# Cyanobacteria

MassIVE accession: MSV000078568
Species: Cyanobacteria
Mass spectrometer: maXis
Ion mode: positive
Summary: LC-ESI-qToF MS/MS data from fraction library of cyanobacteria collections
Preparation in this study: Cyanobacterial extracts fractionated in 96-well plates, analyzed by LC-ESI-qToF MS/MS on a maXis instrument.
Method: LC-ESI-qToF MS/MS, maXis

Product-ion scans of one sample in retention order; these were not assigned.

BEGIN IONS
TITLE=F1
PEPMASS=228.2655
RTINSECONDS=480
98.098 74
126.966 61
128.827 70
128.958 67
135.153 59
141.958 66
142.932 70
143.993 82
144.969 62
145.929 100
145.958 84
147.943 67
158.977 100
161.949 97
165.016 67
173.099 82
179.065 74
184.101 70
186.959 66
190.936 70
207.025 66
221.081 61
END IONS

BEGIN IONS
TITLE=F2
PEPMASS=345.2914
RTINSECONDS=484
114.133 92
118.980 100
135.050 73
153.089 77
187.971 68
214.037 78
235.135 82
267.790 67
273.797 67
289.145 63
299.190 100
300.928 63
302.840 60
302.899 87
308.904 77
316.877 93
323.165 77
327.307 63
343.124 70
343.208 92
343.252 82
END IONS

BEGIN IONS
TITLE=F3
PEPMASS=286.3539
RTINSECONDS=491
139.144 54
177.087 35
201.887 39
207.204 44
211.026 48
220.933 100
238.168 33
240.924 49
243.877 36
254.046 54
254.147 44
259.076 32
265.902 39
266.015 36
268.297 34
282.995 50
284.217 33
284.297 40
284.329 34
END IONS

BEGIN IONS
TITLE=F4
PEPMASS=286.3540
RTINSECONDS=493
137.956 58
147.081 47
156.974 41
160.881 52
183.210 48
193.055 67
208.984 47
212.059 41
217.194 57
218.092 49
220.931 76
238.939 45
242.918 45
243.231 68
247.092 61
256.914 65
268.297 100
269.271 47
271.169 65
284.118 59
284.225 45
284.288 89
END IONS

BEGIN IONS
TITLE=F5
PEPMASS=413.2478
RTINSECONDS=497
90.027 13
116.903 11
141.079 11
188.031 13
189.990 10
220.941 12
225.001 12
267.218 11
272.699 10
273.027 100
274.031 21
284.259 12
292.016 11
292.870 10
301.138 12
304.263 25
324.745 10
348.168 13
372.682 12
376.898 13
381.323 10
390.833 11
END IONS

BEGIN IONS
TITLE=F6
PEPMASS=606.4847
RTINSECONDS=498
188.110 40
331.954 40
336.933 40
460.873 31
485.237 31
487.252 31
511.327 32
515.238 47
516.244 32
531.245 100
532.243 64
542.218 34
549.261 35
550.254 94
551.067 32
559.231 52
560.229 39
591.258 99
591.359 31
592.271 49
603.408 64
604.420 51
END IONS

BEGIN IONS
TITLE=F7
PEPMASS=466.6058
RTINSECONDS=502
133.082 84
139.149 93
195.881 84
200.191 62
242.292 72
247.170 62
251.050 84
302.130 67
309.078 71
330.906 97
331.700 69
355.851 69
357.814 69
382.843 66
391.320 95
391.769 81
403.108 71
403.196 79
409.853 79
430.280 81
460.671 100
464.282 83
END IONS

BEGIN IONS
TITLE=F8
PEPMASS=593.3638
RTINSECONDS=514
214.122 24
272.166 24
330.961 22
373.058 27
381.299 23
408.843 23
468.363 24
495.833 28
505.222 42
506.208 27
523.804 26
529.349 34
533.249 100
534.253 24
537.605 23
540.567 32
543.323 23
549.781 23
562.373 30
566.245 24
585.949 27
591.265 23
END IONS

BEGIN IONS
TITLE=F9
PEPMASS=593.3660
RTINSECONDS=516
147.004 11
207.104 10
269.957 10
342.895 10
431.184 10
433.237 14
435.244 19
447.226 11
459.222 12
460.232 30
461.220 15
489.268 16
492.242 13
504.289 11
504.374 11
523.603 12
533.253 100
534.250 53
535.255 14
564.253 17
590.376 11
591.188 11
END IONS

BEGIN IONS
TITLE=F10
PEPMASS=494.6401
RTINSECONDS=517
133.061 34
177.114 40
184.062 45
188.104 42
195.129 36
220.931 63
226.954 60
239.866 42
259.047 39
288.921 100
291.199 32
291.267 34
329.041 35
347.095 35
350.883 34
354.303 35
356.915 31
377.241 35
382.831 37
413.257 53
427.370 45
472.234 43
END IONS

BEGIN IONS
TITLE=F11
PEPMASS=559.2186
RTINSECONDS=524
115.000 8
153.003 6
234.121 6
250.984 7
254.175 6
263.851 6
270.229 6
282.148 7
283.883 6
286.299 6
299.063 6
301.093 7
301.210 100
302.214 26
309.131 6
313.203 6
319.216 12
331.163 6
331.203 7
462.210 8
490.013 6
525.851 7
END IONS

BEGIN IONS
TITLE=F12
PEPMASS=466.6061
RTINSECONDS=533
149.016 100
170.001 79
202.087 77
214.259 79
239.231 79
246.961 69
270.315 92
288.918 98
291.202 71
305.874 69
335.286 77
400.344 71
401.148 87
407.258 90
408.271 83
414.694 100
419.258 96
425.241 77
428.193 96
445.194 87
461.175 81
464.536 73
END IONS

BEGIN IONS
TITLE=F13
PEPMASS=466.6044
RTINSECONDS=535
135.047 43
161.062 52
195.056 40
214.920 49
240.158 48
242.278 48
242.914 48
255.292 53
260.158 51
301.873 45
312.245 64
329.133 40
333.113 56
354.406 52
375.293 49
396.211 76
425.149 57
427.200 100
428.220 49
437.117 54
460.152 45
464.146 48
END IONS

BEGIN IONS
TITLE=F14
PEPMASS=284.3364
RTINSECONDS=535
50.991 65
82.900 60
102.097 87
102.980 65
107.971 67
111.118 72
149.127 72
150.128 58
150.145 85
179.004 77
180.225 63
203.007 88
229.888 70
241.158 67
246.878 73
247.241 50
259.135 100
261.894 63
281.860 73
282.274 58
END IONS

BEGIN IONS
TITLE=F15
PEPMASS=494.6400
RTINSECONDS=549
139.934 66
158.958 52
184.894 55
223.918 49
226.112 60
226.945 100
242.273 55
288.920 61
290.924 51
292.917 59
319.049 48
365.878 65
380.875 51
381.267 48
382.299 49
429.030 48
445.170 59
449.839 49
461.291 71
472.770 53
474.303 55
484.145 66
END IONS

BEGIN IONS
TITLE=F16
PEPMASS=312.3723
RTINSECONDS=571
58.974 75
95.087 79
106.950 56
109.095 74
156.138 56
159.116 60
206.094 51
206.998 54
217.167 72
236.139 71
242.924 63
244.114 57
251.157 56
259.868 76
270.281 54
271.257 53
276.978 59
288.009 60
295.286 51
310.254 66
310.302 100
END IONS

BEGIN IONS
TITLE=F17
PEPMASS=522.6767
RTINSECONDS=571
155.867 66
171.098 76
181.048 69
184.893 86
222.912 63
253.877 93
254.877 76
270.317 69
320.876 100
338.824 66
352.911 63
457.831 76
479.733 71
514.969 86
519.826 93
520.577 75
520.616 63
520.812 68
END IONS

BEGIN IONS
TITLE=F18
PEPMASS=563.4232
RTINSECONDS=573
50.023 18
166.082 16
226.947 100
252.882 17
288.922 37
292.886 16
294.937 26
362.929 43
364.888 18
400.169 17
415.116 17
430.914 55
483.782 17
487.057 16
493.230 17
498.833 19
519.313 16
520.071 17
539.308 17
547.743 17
551.827 17
553.914 16
END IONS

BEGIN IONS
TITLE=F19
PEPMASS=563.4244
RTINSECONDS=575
133.983 33
156.987 35
166.087 40
226.950 97
232.125 40
253.297 36
266.934 42
288.922 100
289.913 40
294.936 38
307.691 43
362.928 88
371.230 39
430.908 57
452.523 34
490.361 37
519.027 41
524.806 37
544.427 34
559.506 35
561.254 41
561.401 36
END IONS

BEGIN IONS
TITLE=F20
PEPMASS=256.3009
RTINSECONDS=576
78.984 79
124.014 74
130.996 74
133.836 62
160.066 88
166.082 60
169.190 64
181.115 62
186.079 62
194.119 66
233.053 67
233.902 100
237.146 62
238.252 83
239.247 79
END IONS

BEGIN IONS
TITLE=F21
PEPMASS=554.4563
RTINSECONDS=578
215.128 56
223.126 70
226.953 71
230.932 59
249.105 54
277.180 51
302.013 56
336.257 56
372.835 51
416.789 52
457.674 54
465.769 52
519.840 50
529.289 55
532.325 50
543.903 65
544.902 80
551.637 70
551.897 100
552.417 52
552.688 59
552.884 50
END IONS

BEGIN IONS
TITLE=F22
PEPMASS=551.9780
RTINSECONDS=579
158.961 100
181.190 75
216.157 55
243.169 61
271.762 56
280.885 52
280.983 66
284.302 49
298.341 54
314.844 55
326.105 52
343.179 56
360.326 58
388.817 58
474.984 49
509.262 76
543.384 59
544.344 52
547.497 52
549.352 42
END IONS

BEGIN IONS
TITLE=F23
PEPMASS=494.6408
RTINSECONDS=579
158.964 34
221.912 31
226.951 84
241.277 33
251.176 34
270.314 36
288.919 100
312.845 35
356.141 37
362.930 40
363.787 40
381.288 38
382.326 34
385.242 50
424.471 32
441.412 34
455.102 36
459.221 34
470.135 32
492.552 42
492.847 35
493.024 38
END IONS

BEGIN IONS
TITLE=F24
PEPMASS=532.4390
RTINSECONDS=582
169.972 29
226.951 36
255.166 32
276.150 34
279.903 24
284.812 25
292.897 35
303.246 22
395.710 25
466.886 23
482.784 22
489.309 22
492.091 22
503.230 25
521.363 28
522.384 23
529.364 36
529.900 25
529.948 26
530.382 47
530.527 100
530.885 28
END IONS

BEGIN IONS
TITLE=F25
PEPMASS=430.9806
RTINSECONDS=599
111.070 7
151.151 8
158.910 10
158.965 21
162.962 9
226.951 100
226.995 7
227.955 7
264.873 6
289.130 7
294.024 7
294.943 6
362.939 13
365.073 7
368.183 6
373.253 8
375.864 10
388.795 8
397.270 9
428.188 7
428.357 6
429.308 7
END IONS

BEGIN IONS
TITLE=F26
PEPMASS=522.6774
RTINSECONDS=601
137.095 38
158.970 41
184.880 58
211.063 43
226.951 37
238.880 40
250.885 39
255.913 41
267.155 40
269.140 38
270.311 41
271.319 44
295.329 38
318.860 42
320.865 48
388.849 62
389.219 48
390.862 37
488.328 43
519.371 82
520.327 52
520.572 100
END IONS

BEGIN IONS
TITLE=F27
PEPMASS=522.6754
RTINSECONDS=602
140.953 30
152.864 32
184.887 39
185.135 35
216.926 33
270.307 30
284.298 26
320.869 65
357.140 27
388.845 36
399.134 31
414.978 34
420.330 30
426.346 27
483.216 31
499.842 27
510.807 29
519.839 32
520.283 27
520.578 100
520.824 31
522.678 35
END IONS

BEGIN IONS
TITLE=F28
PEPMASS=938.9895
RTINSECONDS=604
158.955 7
218.936 7
226.950 9
346.864 7
362.928 7
394.080 7
398.895 7
466.391 7
466.530 100
467.535 49
468.540 17
495.315 9
547.337 9
608.820 10
624.853 8
634.869 8
700.394 7
759.596 7
836.251 8
867.753 7
912.647 7
920.619 7
END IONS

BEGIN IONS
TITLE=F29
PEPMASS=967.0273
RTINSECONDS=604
207.094 6
216.920 8
226.947 8
263.117 8
302.836 7
305.171 7
320.867 6
362.919 6
386.942 6
390.174 8
414.280 7
486.376 8
494.560 100
495.295 35
495.565 35
496.305 18
496.572 15
497.300 10
545.063 7
547.351 7
748.703 7
784.112 9
END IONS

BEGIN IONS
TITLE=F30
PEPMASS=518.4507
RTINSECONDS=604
195.107 35
254.273 36
268.301 37
270.312 37
274.712 33
293.813 33
296.298 46
304.150 45
305.130 46
345.656 35
361.188 100
363.190 37
381.290 44
383.824 35
385.889 36
429.066 35
457.361 35
473.314 75
475.320 33
481.891 36
515.352 54
516.359 59
END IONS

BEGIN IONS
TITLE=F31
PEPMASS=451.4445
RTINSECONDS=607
144.001 17
191.025 23
235.100 18
238.908 16
244.917 16
252.870 16
290.192 18
298.864 22
319.750 16
351.286 16
351.327 20
358.149 16
371.158 41
376.221 16
381.295 22
391.218 19
407.339 20
413.209 18
413.267 100
430.847 18
448.380 18
449.293 31
END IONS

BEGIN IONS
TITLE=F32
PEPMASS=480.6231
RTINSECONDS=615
163.944 67
188.058 74
216.918 51
226.249 56
228.262 64
242.285 67
256.308 72
265.130 47
277.169 58
307.195 63
312.323 49
326.079 75
332.827 58
396.232 54
415.262 60
439.314 64
456.540 53
478.536 100
END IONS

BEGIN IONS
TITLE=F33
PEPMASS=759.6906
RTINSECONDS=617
158.964 24
188.039 15
216.920 16
226.949 23
235.134 17
236.990 16
252.867 16
391.277 16
405.183 16
424.188 16
427.276 16
478.178 17
486.987 17
498.913 19
517.297 28
517.321 18
518.316 17
535.322 41
536.322 15
597.807 16
647.448 100
648.450 40
END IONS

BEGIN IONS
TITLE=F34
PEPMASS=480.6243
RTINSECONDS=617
128.947 46
158.963 56
207.001 40
228.263 100
256.299 41
270.314 54
291.135 40
293.149 46
334.813 40
381.147 44
389.339 45
401.348 40
409.838 43
442.306 47
447.061 49
478.522 40
END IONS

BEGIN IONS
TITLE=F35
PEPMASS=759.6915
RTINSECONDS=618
139.041 22
158.964 35
220.937 24
226.949 47
269.931 22
292.692 20
300.179 22
361.198 19
407.190 18
408.275 20
473.324 20
488.859 34
494.580 18
535.318 68
536.329 18
561.848 19
634.112 21
647.444 100
648.451 77
717.836 19
720.344 20
756.526 22
END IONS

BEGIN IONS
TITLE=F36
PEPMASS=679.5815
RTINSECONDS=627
138.028 43
154.018 42
158.962 66
200.945 40
207.098 56
212.093 42
226.949 67
306.901 68
335.252 68
361.273 46
378.904 51
391.291 47
435.329 43
519.359 100
520.358 44
534.374 48
551.244 41
589.381 43
591.368 70
607.399 48
645.477 69
677.454 81
END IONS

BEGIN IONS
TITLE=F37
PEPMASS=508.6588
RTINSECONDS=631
170.967 40
187.003 39
200.954 45
256.267 100
256.311 58
257.271 38
284.295 47
302.839 43
308.878 37
362.925 35
371.160 40
373.115 39
384.210 39
402.245 41
410.469 35
411.801 45
442.146 40
487.812 36
492.553 49
504.051 43
505.401 52
506.332 35
END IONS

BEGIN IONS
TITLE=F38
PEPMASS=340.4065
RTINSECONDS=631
95.085 43
184.889 52
224.886 42
260.852 53
268.265 52
268.301 56
285.296 64
301.072 40
303.314 40
317.220 40
319.155 42
334.965 49
338.337 100
END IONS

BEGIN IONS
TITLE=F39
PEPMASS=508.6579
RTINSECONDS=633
158.962 44
162.906 44
177.127 52
198.034 44
219.077 44
226.951 100
230.925 49
256.958 45
270.313 52
284.318 44
287.154 57
306.884 86
306.909 50
313.918 48
334.801 51
352.390 47
371.151 45
394.997 72
441.155 48
442.866 47
445.341 45
505.356 64
END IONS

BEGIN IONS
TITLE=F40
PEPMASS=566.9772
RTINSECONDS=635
115.113 7
158.963 23
226.950 100
233.117 8
247.048 7
282.319 7
292.906 7
294.940 16
298.031 7
310.299 8
362.928 63
363.932 15
430.915 49
431.911 9
456.341 8
467.542 8
498.895 8
525.298 9
532.356 7
533.302 7
541.315 7
563.354 8
END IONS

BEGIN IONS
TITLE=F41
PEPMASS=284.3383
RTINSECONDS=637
50.016 82
71.937 73
147.112 67
148.060 88
152.166 73
206.042 83
207.175 78
214.060 85
214.220 60
215.884 72
216.920 58
217.105 78
222.897 72
232.871 100
243.884 73
245.886 75
247.257 82
251.160 78
251.197 73
261.887 57
266.280 58
268.301 57
END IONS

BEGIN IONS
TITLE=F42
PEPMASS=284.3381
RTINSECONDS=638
54.952 44
77.045 45
95.083 47
131.986 54
155.178 44
202.882 41
208.123 59
216.916 42
218.915 49
222.902 46
243.081 44
261.895 53
266.285 51
268.306 52
282.094 41
282.338 100
END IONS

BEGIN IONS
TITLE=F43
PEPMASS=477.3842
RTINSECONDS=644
158.150 33
159.131 31
242.282 29
262.904 36
263.127 43
270.310 100
282.318 30
290.167 38
362.928 30
377.337 34
386.656 33
433.331 40
438.733 34
439.288 31
462.521 41
474.298 28
474.367 30
474.468 28
475.065 33
475.327 76
475.460 47
475.825 33
END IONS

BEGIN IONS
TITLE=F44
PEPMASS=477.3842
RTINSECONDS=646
158.969 66
184.891 40
226.947 55
238.942 40
239.927 48
242.291 59
256.294 53
267.165 47
276.940 45
297.732 48
306.888 59
428.082 48
431.378 42
439.295 40
441.327 45
474.475 41
474.784 44
475.196 45
475.324 100
475.464 85
475.582 56
END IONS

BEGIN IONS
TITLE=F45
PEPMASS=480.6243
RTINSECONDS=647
176.063 59
208.946 61
228.262 68
242.288 62
279.177 65
284.819 56
302.971 53
310.353 59
313.030 62
320.187 53
324.321 56
356.831 77
362.178 59
377.738 53
409.462 67
441.293 48
442.292 56
443.322 68
475.768 82
477.301 91
478.538 100
END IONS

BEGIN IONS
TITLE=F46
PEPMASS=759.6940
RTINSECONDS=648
158.964 31
226.952 44
274.736 21
305.175 18
366.892 20
385.214 25
387.173 19
392.289 18
405.188 27
408.203 18
423.198 24
425.147 18
429.079 18
517.307 44
521.878 18
535.326 92
536.321 26
629.394 18
647.453 100
648.451 61
658.053 18
667.496 18
END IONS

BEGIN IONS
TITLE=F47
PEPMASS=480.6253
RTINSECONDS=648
215.256 37
226.950 34
242.279 36
254.286 36
256.296 32
261.129 34
270.314 35
276.947 34
292.787 36
319.820 45
330.942 32
346.779 39
404.007 37
436.469 41
441.300 100
442.285 36
463.263 36
471.217 33
477.307 60
478.317 53
478.386 42
478.499 35
END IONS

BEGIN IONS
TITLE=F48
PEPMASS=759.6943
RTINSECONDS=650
158.963 12
226.954 75
227.963 11
263.129 14
271.071 13
371.066 12
391.293 18
404.993 11
405.186 12
407.424 11
431.202 11
465.293 11
488.868 15
519.468 13
535.325 63
550.893 12
624.731 12
647.452 100
648.453 67
649.465 28
688.261 11
757.035 26
END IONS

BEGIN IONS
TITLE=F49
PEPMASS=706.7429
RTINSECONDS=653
226.949 55
270.983 14
274.724 17
294.936 19
352.889 14
353.095 15
362.921 28
402.850 16
422.882 20
430.910 100
431.914 16
435.175 19
441.312 14
446.768 15
472.888 16
487.361 15
495.565 14
498.899 20
566.874 18
567.884 21
631.619 15
648.826 14
END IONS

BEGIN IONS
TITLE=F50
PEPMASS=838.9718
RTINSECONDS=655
158.964 18
161.019 9
226.949 100
250.110 10
294.944 10
362.924 27
430.910 23
435.442 11
476.345 10
498.904 17
499.892 10
566.885 60
567.067 10
634.872 25
690.468 10
702.857 35
704.868 15
706.633 49
707.633 35
731.517 10
770.852 37
831.325 12
END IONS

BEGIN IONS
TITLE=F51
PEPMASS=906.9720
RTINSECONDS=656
135.049 10
226.949 100
294.935 10
306.887 10
362.928 30
388.858 9
427.846 9
430.912 33
447.889 10
454.335 9
498.906 19
566.885 15
568.950 9
634.875 23
647.430 9
663.480 9
702.863 13
708.846 9
770.843 21
771.854 13
826.694 9
903.141 9
END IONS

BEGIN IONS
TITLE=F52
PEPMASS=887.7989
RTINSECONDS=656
158.962 35
184.894 39
226.954 100
286.810 42
353.298 35
362.920 49
381.795 39
430.906 38
431.245 41
447.906 54
466.543 40
494.578 44
498.934 33
531.230 35
533.287 46
555.754 34
582.877 35
607.350 38
634.891 35
775.545 68
776.536 33
806.686 35
END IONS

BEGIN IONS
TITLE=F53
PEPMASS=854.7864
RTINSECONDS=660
122.093 24
140.955 24
223.131 24
226.951 100
227.959 24
233.153 30
271.174 24
362.929 36
430.933 37
431.935 23
447.913 23
462.350 26
468.864 26
510.788 23
521.781 25
582.857 23
651.870 25
718.624 44
719.847 24
742.518 71
743.624 26
746.531 24
END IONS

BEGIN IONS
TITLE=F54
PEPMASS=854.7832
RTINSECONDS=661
158.966 16
226.951 100
227.958 18
244.944 14
297.213 18
311.932 13
320.861 18
336.927 15
362.924 22
381.223 22
441.254 13
442.861 13
464.831 13
484.362 14
524.843 13
566.887 13
583.949 15
718.655 22
742.523 30
841.772 13
851.610 19
853.162 14
END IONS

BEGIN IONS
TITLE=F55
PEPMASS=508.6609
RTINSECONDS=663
53.033 45
160.963 47
184.888 55
218.918 47
226.947 100
228.238 64
238.941 46
250.274 47
254.285 47
260.884 61
270.309 54
301.811 46
306.946 60
343.000 63
370.861 75
430.918 46
440.276 47
466.299 60
499.360 44
506.300 45
506.344 55
506.598 64
END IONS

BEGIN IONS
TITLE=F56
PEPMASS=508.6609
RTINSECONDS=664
226.949 64
241.268 47
256.300 100
264.917 61
295.085 52
306.897 53
312.001 68
327.228 55
356.739 57
409.210 56
413.262 48
432.848 68
439.148 45
461.013 56
465.511 48
466.426 45
469.341 47
489.815 45
506.325 70
506.557 56
END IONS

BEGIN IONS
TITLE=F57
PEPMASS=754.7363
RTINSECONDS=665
158.962 9
181.070 5
253.071 16
271.084 9
311.070 6
383.210 12
430.912 6
495.328 11
517.319 7
535.321 31
536.326 6
608.290 5
647.447 100
648.448 10
648.526 6
696.376 5
709.390 9
710.379 13
711.379 14
712.380 7
723.949 5
752.428 5
END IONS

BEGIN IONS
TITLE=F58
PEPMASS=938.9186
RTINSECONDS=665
158.966 17
200.959 11
207.956 9
216.913 9
226.948 100
279.165 9
348.762 10
349.978 9
421.916 9
430.904 14
453.150 8
458.837 9
483.384 9
516.532 9
532.104 9
634.877 9
636.866 11
702.866 11
707.611 10
734.299 10
759.574 11
831.590 9
END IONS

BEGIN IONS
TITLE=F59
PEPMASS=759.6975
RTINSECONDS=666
226.949 8
405.182 6
423.201 8
517.310 7
518.315 5
535.323 43
536.325 14
556.855 5
647.447 100
648.451 35
649.451 16
END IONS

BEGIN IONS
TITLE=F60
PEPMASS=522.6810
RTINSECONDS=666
123.958 25
138.913 27
184.890 52
226.945 30
242.283 35
252.879 50
254.278 27
270.319 100
271.278 27
271.319 31
272.334 30
284.294 30
320.862 43
343.958 27
349.082 27
378.374 27
378.401 25
388.854 36
440.145 27
457.833 32
484.005 28
520.577 67
END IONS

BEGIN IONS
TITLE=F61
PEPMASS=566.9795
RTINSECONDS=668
145.905 8
149.088 7
158.962 30
226.951 60
227.957 13
261.138 7
282.318 14
284.707 8
294.938 40
298.360 10
362.850 8
362.927 100
363.015 7
371.168 7
430.915 51
434.885 7
464.505 7
508.564 7
522.558 15
523.551 9
564.635 17
564.841 7
END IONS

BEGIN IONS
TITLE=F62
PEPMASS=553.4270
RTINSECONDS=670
146.114 5
148.940 5
216.926 5
226.947 5
230.922 5
235.051 5
255.292 5
385.154 6
414.786 5
441.220 15
441.660 5
455.315 6
465.517 5
497.279 100
498.280 47
499.289 12
501.439 7
518.857 6
547.401 6
550.448 6
550.626 15
551.609 10
END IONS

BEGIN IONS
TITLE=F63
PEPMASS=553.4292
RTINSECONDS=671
158.963 6
226.949 8
256.275 3
284.291 3
284.912 3
285.291 3
352.896 4
404.927 3
441.212 10
442.214 4
497.280 100
498.281 35
499.274 9
500.312 4
506.590 4
508.563 4
550.551 6
550.625 9
551.034 4
551.081 4
551.358 6
551.628 11
END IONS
